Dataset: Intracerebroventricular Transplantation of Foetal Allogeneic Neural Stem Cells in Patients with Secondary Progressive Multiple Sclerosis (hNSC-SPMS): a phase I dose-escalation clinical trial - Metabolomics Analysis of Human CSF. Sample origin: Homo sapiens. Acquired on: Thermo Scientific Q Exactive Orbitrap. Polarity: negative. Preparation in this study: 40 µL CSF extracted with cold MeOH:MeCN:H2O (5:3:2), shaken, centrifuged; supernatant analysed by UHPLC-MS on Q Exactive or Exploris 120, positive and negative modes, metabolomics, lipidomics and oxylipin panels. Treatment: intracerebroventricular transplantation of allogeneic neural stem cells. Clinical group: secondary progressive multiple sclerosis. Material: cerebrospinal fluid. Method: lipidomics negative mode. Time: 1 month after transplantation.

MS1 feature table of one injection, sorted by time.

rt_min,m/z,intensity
1.14,257.151,2.2e4
1.14,141.091,8.2e3
1.15,157.122,9.9e4
1.15,223.677,4.0e4
1.15,224.672,2.8e4
1.15,745.139,2.0e4
1.15,219.007,1.8e4
1.15,145.076,1.4e4
1.15,175.133,1.1e4
1.16,167.082,7.6e4
1.16,193.098,4.9e4
1.16,225.377,4.8e4
1.16,139.087,3.7e4
1.16,241.156,2.4e4
1.16,158.081,2.2e4
1.16,201.322,1.9e4
1.16,174.954,1.7e4
1.16,203.904,1.6e4
1.16,189.978,1.5e4
1.16,126.055,1.4e4
1.16,445.296,1.4e4
1.16,158.071,1.4e4
1.16,145.060,8.9e3
1.16,140.071,6.4e4
1.16,238.678,5.7e4
1.16,161.071,3.0e4
1.16,125.071,3.0e4
1.16,173.071,2.6e4
1.16,250.120,2.5e4
1.16,273.136,1.9e4
1.16,267.172,1.9e4
1.16,184.108,1.5e4
1.16,175.061,1.4e4
1.16,201.077,1.1e4
1.17,188.082,4.7e4
1.17,157.035,3.8e4
1.17,253.155,2.5e4
1.17,235.145,2.2e4
1.17,280.166,1.6e4
1.17,374.992,1.4e4
